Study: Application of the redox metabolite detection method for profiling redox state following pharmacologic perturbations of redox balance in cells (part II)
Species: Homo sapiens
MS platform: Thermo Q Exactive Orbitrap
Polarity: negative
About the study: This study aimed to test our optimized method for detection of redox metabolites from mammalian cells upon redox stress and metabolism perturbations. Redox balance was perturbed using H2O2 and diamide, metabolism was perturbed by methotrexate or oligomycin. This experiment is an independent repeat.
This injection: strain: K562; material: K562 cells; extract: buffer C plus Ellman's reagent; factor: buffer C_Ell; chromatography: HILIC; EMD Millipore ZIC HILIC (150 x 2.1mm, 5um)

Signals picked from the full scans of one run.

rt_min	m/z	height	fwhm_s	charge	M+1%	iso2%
0.21	166.054	1.4e6	7	-	-	-
0.23	94.981	1.3e6	9	-	-	-
0.46	166.054	1.4e6	12	-	-	-
0.68	166.054	1.4e6	8	-	-	-
0.76	166.054	1.4e6	6	-	-	-
0.76	94.981	1.3e6	32	-	-	-
1.24	116.929	9.0e6	28	-	-	-
1.31	94.981	1.3e6	22	-	-	-
1.34	166.054	1.4e6	15	-	-	-
1.45	166.054	1.4e6	7	-	-	-
1.60	747.522	2.4e6	11	1	69	22
1.60	885.555	1.2e6	9	1	54	-
1.67	789.520	6.1e7	11	1	52	15
1.67	803.500	2.9e7	11	1	47	16
1.67	573.381	2.4e7	7	1	34	8
1.67	587.360	1.5e7	7	1	37	8
1.67	773.526	5.5e6	11	1	48	-
1.67	687.452	4.9e6	7	1	39	10
1.67	819.494	4.6e6	11	1	53	19
1.67	701.431	4.4e6	11	1	40	14
1.67	243.124	2.6e6	10	1	13	-
1.67	273.127	2.4e6	10	2	30	-
1.67	87.727	2.0e6	8	-	-	-
1.67	87.726	1.8e6	11	-	-	-
1.67	113.061	1.7e6	11	-	-	-
1.67	545.385	1.6e6	10	1	43	6
1.67	559.365	1.5e6	9	1	44	18
1.67	771.511	1.4e6	11	-	-	-
1.67	325.166	1.2e6	7	1	14	-
1.67	129.056	1.1e6	11	-	-	-
1.67	641.445	1.0e6	10	1	44	16
1.71	820.575	1.0e7	30	1	47	15
1.71	792.545	4.1e6	21	1	47	24
1.71	775.504	3.8e6	11	1	57	21
1.71	283.264	3.8e6	13	1	19	4
1.71	846.593	3.6e6	23	1	49	28
1.71	818.559	2.9e6	17	1	37	-
1.71	265.148	2.4e6	8	1	10	-
1.71	573.347	2.0e6	9	1	30	9
1.71	766.528	1.6e6	19	-	-	-
1.74	374.246	4.2e6	11	1	24	3
1.74	298.943	4.0e6	6	-	-	-
1.78	379.007	1.2e8	9	1	15	8
1.78	333.014	2.3e7	8	1	15	8
1.78	226.018	2.0e7	9	1	9	4
1.78	255.233	8.4e6	13	1	20	-
1.78	347.035	3.3e6	9	1	17	7
1.78	332.006	1.5e6	8	-	-	-
1.80	422.997	1.5e8	9	1	18	8
1.80	350.976	1.8e7	8	1	13	7
1.80	306.986	1.1e7	9	1	10	7
1.80	242.013	8.7e6	9	1	8	5
1.80	454.969	1.8e6	8	1	17	-
1.81	408.981	7.5e7	10	1	17	8
1.81	364.991	5.9e7	10	1	15	9
1.81	153.997	2.0e7	13	1	7	4
1.81	318.998	1.7e7	10	1	13	12
1.81	212.002	8.9e6	11	1	8	6
1.81	227.997	4.1e6	10	1	9	6
1.81	291.003	3.1e6	10	1	12	10
1.81	275.008	2.4e6	10	1	10	11
1.81	832.989	2.2e6	8	1	43	29
1.81	847.006	2.1e6	8	1	40	-
1.81	152.989	2.1e6	15	-	-	-
1.81	227.202	1.3e6	13	1	12	-
1.81	763.567	1.3e6	23	-	-	-
1.85	169.992	1.2e6	15	-	-	-
1.85	199.170	1.1e6	13	-	-	-
1.88	456.973	1.1e6	9	-	-	-
1.90	547.963	7.3e6	9	1	24	37
1.92	556.327	1.2e6	13	1	36	-
1.95	157.123	4.1e6	11	1	9	-
1.95	94.981	1.4e6	58	-	-	-
1.99	171.139	1.0e7	13	1	14	-
1.99	192.040	2.2e6	9	-	-	-
1.99	117.035	1.9e6	11	-	-	-
1.99	165.041	1.5e6	11	-	-	-
1.99	158.061	1.3e6	11	-	-	-
2.01	333.092	3.0e8	9	1	18	4
2.01	289.102	8.0e7	9	1	16	5
2.01	417.074	1.5e6	9	1	21	-
2.02	192.049	3.2e8	11	1	11	5
2.02	667.192	1.7e7	6	1	41	10
2.02	143.108	3.7e6	9	1	10	-
2.02	74.007	3.3e6	9	-	-	-
2.02	433.017	2.6e6	8	1	31	-
2.02	195.103	2.1e6	9	-	-	-
2.02	171.060	2.1e6	11	-	-	-
2.02	193.048	1.9e6	11	-	-	-
2.02	255.114	1.1e6	11	1	30	-
2.06	448.307	1.0e6	11	1	27	4
2.10	307.112	5.6e6	8	1	18	4
2.10	214.018	1.1e6	9	-	-	-
2.17	129.092	1.7e6	9	-	-	-
2.19	312.055	1.5e6	7	1	15	5
2.20	187.007	3.3e6	9	1	8	-
2.20	231.974	2.6e6	11	1	7	9
2.22	255.114	1.4e6	6	1	20	-
2.24	526.166	7.3e6	5	1	27	3
2.24	262.579	3.8e6	5	2	34	-
2.24	115.077	2.4e6	6	1	6	-
2.24	289.119	2.1e6	5	1	12	-
2.24	237.125	1.3e6	15	1	13	-
2.27	129.056	6.1e7	17	1	7	-
2.27	182.046	1.1e6	11	1	8	-
2.31	202.109	1.6e6	22	-	-	-
2.35	155.986	2.6e7	13	1	7	32
2.35	199.976	5.3e6	13	1	7	33
2.35	125.988	4.0e6	11	1	7	31
2.35	161.036	1.6e6	13	1	9	-
2.42	168.013	1.7e6	15	1	9	6
2.56	116.929	1.4e6	30	-	-	-
2.60	91.022	1.3e6	17	-	-	-
2.63	193.008	6.4e6	103	-	-	-
2.67	192.067	7.2e6	17	1	11	-
2.67	134.047	3.2e6	9	-	-	-
2.71	371.060	2.1e6	14	1	21	4
2.74	134.047	5.4e6	11	1	5	-
2.74	261.937	2.0e6	11	1	7	-
2.78	170.002	1.0e7	11	1	7	32
2.78	166.054	1.3e6	11	-	-	-
2.82	120.999	7.4e6	71	1	7	5
2.82	115.040	5.8e6	13	1	6	-
2.85	94.981	1.5e6	22	-	-	-
2.89	178.992	4.2e7	90	1	7	4
2.89	148.994	2.2e7	84	-	-	-
2.96	178.051	8.5e6	15	1	9	1
2.96	190.055	1.0e6	15	1	8	-
3.00	94.981	1.5e6	22	-	-	-
3.00	147.020	1.4e6	86	-	-	-
3.03	149.998	1.6e6	73	-	-	-
3.03	121.041	1.1e6	9	1	5	-
3.17	222.982	9.0e6	63	1	9	1
3.17	446.972	6.4e6	59	-	-	-
3.21	353.049	3.1e7	14	1	20	4
3.25	459.913	2.8e6	23	-	-	-
3.25	322.908	1.5e6	21	1	13	-
3.25	447.975	1.3e6	55	-	-	-
3.25	381.970	1.1e6	19	-	-	-
3.27	460.905	2.6e6	24	1	19	-
3.28	166.054	1.3e6	60	-	-	-
3.32	458.909	1.8e7	24	-	-	-
3.35	365.975	6.4e6	17	-	-	-
3.43	126.968	6.1e6	9	-	-	-
3.43	274.984	1.3e6	17	-	-	-
3.46	124.992	1.2e6	11	-	-	-
3.50	122.991	9.8e6	9	-	-	-
3.50	410.961	7.3e6	16	1	15	9
3.50	136.004	1.8e6	9	-	-	-
3.52	307.112	3.0e6	30	-	-	-
3.53	107.991	7.4e6	11	-	-	-
3.53	124.994	4.9e6	11	-	-	-
3.53	319.970	1.9e6	17	1	13	7
3.53	87.045	1.1e6	19	-	-	-
3.57	228.127	1.5e6	32	1	16	-
3.60	168.067	3.3e6	15	1	11	-
3.64	526.863	2.4e6	22	-	-	-
3.64	876.869	1.6e6	21	-	-	-
3.67	110.991	1.7e7	15	-	-	-
3.67	107.991	1.2e7	9	-	-	-
3.67	289.954	4.6e6	25	1	14	-
3.67	426.908	2.9e6	22	1	8	11
3.67	854.888	2.5e6	19	1	42	40
3.67	291.957	2.1e6	22	-	-	-
3.67	430.928	2.0e6	20	-	-	-
3.69	338.958	9.3e6	23	1	12	13
3.71	426.938	4.3e8	23	1	17	12
3.71	184.961	1.3e8	28	1	7	9
3.71	154.963	4.8e7	28	1	7	9
3.71	126.968	2.0e7	26	1	5	10
3.71	120.999	5.8e6	25	-	-	-
3.71	142.963	3.5e6	23	1	11	10
3.71	136.004	3.2e6	15	-	-	-
3.71	230.947	3.1e6	24	-	-	-
3.71	382.948	2.7e6	26	-	-	-
3.71	229.954	1.9e6	18	-	-	-
3.71	177.023	1.2e6	17	-	-	-
3.73	292.965	1.4e7	23	1	13	13
3.75	122.991	1.9e7	15	-	-	-
3.75	82.996	2.2e6	32	-	-	-
3.75	170.958	1.8e6	21	-	-	-
3.75	212.965	1.4e6	21	-	-	-
3.75	114.968	1.4e6	21	-	-	-
3.75	139.964	1.0e6	26	-	-	-
3.78	110.991	1.9e7	8	-	-	-
3.78	289.102	2.6e6	25	-	-	-
3.78	123.009	2.4e6	28	-	-	-
3.78	185.961	2.0e6	26	-	-	-
3.78	261.959	1.6e6	22	1	16	-
3.82	228.951	3.3e7	22	-	-	-
3.82	822.914	4.9e6	15	1	39	35
3.82	129.019	1.2e6	13	-	-	-
3.92	494.891	2.4e6	29	-	-	-
3.92	257.869	1.4e6	6	-	-	-
3.96	122.991	3.6e7	13	-	-	-
3.96	812.924	3.4e6	23	-	-	-
3.99	173.007	2.0e6	6	-	-	-
3.99	168.046	1.1e6	8	-	-	-
4.03	394.931	4.0e6	15	-	-	-
4.05	258.998	2.4e6	12	-	-	-
